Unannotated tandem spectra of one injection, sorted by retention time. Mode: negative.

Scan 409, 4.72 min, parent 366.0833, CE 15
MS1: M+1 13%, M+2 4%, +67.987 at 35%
111.009 355
115.045 418
116.049 500
159.034 588
161.062 999
193.069 655
221.027 377
261.053 322
285.108 444
288.124 666
301.198 300
302.113 577
313.315 855
338.146 389

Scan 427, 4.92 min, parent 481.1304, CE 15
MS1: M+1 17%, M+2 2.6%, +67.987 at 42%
345.155 999
346.157 120
347.161 63
367.132 46
413.143 133

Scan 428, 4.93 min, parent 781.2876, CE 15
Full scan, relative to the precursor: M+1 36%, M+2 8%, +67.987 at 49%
267.072 174
333.129 456
345.154 731
398.167 268
412.078 319
589.922 228
594.790 201
713.298 999
714.303 311
727.398 194
735.012 181
737.147 221
772.945 402
774.322 255

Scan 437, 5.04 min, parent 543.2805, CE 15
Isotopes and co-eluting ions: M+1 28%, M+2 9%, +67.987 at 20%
113.026 21
162.016 17
236.065 14
273.026 11
337.234 17
368.144 11
372.984 11
383.099 12
444.701 10
451.269 26
463.269 12
500.081 11
527.283 12
543.281 999

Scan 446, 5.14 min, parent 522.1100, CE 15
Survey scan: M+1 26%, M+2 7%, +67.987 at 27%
59.013 719
113.024 929
166.082 526
201.124 508
206.062 526
262.114 999
271.871 631
318.052 789
319.053 561
340.858 596
341.113 561
379.676 596
445.099 894
478.234 579

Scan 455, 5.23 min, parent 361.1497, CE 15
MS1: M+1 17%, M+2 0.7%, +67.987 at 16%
74.023 129
85.029 107
95.016 82
98.976 113
113.023 116
165.050 82
169.133 91
185.139 132
223.192 135
231.068 135
238.182 132
239.938 110
290.172 101
361.152 999

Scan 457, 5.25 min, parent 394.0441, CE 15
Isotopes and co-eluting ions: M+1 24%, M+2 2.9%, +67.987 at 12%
105.072 175
127.041 98
140.042 70
149.907 88
151.924 73
216.873 68
224.092 98
225.128 73
267.135 188
305.808 103
316.271 70
317.177 65
331.169 115
394.044 999

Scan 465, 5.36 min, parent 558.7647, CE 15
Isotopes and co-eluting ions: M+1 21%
126.990 108
154.015 122
180.102 166
223.109 251
337.190 147
338.190 98
424.973 143
425.197 117
481.516 127
494.224 595
495.226 150
549.760 999
550.261 292
550.763 239

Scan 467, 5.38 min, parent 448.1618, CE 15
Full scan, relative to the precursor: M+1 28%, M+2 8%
159.046 134
271.192 105
272.129 999
273.131 132
274.136 51

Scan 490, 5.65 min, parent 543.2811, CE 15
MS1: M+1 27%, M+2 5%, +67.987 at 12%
85.030 7
113.024 10
337.239 10
425.254 10
525.269 9
543.281 999

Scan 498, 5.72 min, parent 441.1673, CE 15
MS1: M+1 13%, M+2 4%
71.013 513
79.958 723
101.024 631
150.912 723
177.091 749
221.082 486
233.015 473
241.084 486
243.029 670
266.063 579
331.167 999
355.732 723
373.149 631
397.179 536

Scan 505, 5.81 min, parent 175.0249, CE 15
86.977 999

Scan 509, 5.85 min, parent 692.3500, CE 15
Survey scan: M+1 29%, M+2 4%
347.170 193
404.174 137
407.283 214
554.167 178
592.303 249
648.312 999
649.311 208
649.322 200
655.195 149
655.313 158
674.851 155
683.349 223
692.343 157
692.353 452

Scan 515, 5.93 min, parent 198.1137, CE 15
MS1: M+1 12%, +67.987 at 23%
74.026 999
101.925 454
139.114 500
198.112 590

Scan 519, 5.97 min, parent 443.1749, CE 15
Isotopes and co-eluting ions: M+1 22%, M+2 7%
96.959 93
274.706 22
300.921 17
337.039 29
382.014 19
383.151 51
409.047 17
413.163 122
414.166 20
415.161 30
417.067 23
421.766 22
429.219 17
443.175 999

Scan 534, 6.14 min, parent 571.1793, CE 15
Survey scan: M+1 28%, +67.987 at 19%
113.023 204
157.013 241
158.019 147
277.025 147
323.113 139
331.181 147
481.134 142
495.259 156
503.187 465
503.204 147
505.195 136
525.263 378
525.274 999
526.273 288

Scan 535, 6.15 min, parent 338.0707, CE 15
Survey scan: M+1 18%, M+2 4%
192.022 300
216.021 114
218.002 174
220.000 82
259.100 55
260.013 999
261.016 150
262.010 187

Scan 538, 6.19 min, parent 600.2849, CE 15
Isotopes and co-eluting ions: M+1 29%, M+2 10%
95.013 11
96.960 29
113.037 12
156.045 14
290.080 11
298.155 10
312.093 10
343.073 12
408.132 10
467.211 11
481.197 14
539.250 10
541.268 14
600.284 999

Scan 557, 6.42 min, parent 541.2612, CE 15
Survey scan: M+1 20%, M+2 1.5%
73.031 41
113.024 63
193.034 71
235.093 48
301.179 35
333.205 43
334.209 58
335.226 77
407.281 42
429.268 42
481.247 37
497.266 32
516.350 40
541.260 999

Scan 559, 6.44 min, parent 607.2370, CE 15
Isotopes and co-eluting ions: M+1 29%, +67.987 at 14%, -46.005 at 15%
95.011 237
128.987 282
168.091 247
271.118 227
373.089 282
405.263 313
407.282 999
464.308 308
481.243 341
481.259 338
539.242 370
540.206 237
551.324 313
565.189 550

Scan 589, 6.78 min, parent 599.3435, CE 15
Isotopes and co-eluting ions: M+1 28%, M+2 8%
136.013 192
175.028 413
223.109 200
282.108 200
337.200 228
395.297 356
422.188 541
454.303 406
464.218 235
472.190 278
555.748 463
556.334 413
557.286 221
599.346 999

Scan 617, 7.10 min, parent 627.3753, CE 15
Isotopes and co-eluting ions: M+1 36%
113.023 19
113.097 5
205.080 5
344.266 7
355.080 5
389.269 18
390.263 5
414.315 10
478.214 8
489.043 9
561.269 13
609.368 13
611.384 6
627.374 999

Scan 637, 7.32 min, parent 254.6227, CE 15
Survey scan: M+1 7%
96.960 565
144.006 226
165.090 132
175.037 264
187.132 141
193.159 785
195.172 320
197.047 236
200.118 292
237.147 999
238.149 273
238.256 217

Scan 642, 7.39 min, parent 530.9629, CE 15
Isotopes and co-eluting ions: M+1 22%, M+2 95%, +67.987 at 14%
301.179 316
304.996 234
317.815 259
332.788 215
372.191 272
391.324 228
395.210 531
437.240 259
439.238 291
461.299 272
463.235 508
465.248 999
485.216 367
528.563 228

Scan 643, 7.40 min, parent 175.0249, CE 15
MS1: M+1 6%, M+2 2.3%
118.967 999
133.180 664
146.960 389

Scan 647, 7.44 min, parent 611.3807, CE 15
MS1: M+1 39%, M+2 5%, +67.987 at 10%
57.035 15
113.029 16
116.926 13
206.903 13
405.283 18
407.283 17
427.173 13
462.154 22
493.356 13
507.856 13
555.842 14
567.318 25
591.256 16
611.380 999

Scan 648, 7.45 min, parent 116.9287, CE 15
73.040 108
99.926 999
100.926 400
100.932 67
101.930 63
116.927 161

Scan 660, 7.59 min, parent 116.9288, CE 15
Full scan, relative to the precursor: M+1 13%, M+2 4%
99.926 999
100.926 314
101.925 109
116.930 518

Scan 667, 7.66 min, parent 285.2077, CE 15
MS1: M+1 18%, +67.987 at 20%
99.925 516
113.913 579
131.899 552
149.906 789
150.113 762
150.916 447
166.909 500
199.846 499
208.196 973
209.046 421
210.047 552
218.991 999
239.166 631
271.171 500

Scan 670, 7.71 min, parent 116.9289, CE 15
99.925 769
99.929 398
100.086 594
100.924 231
100.928 325
116.928 999

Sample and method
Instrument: Waters SYNAPT G2-S
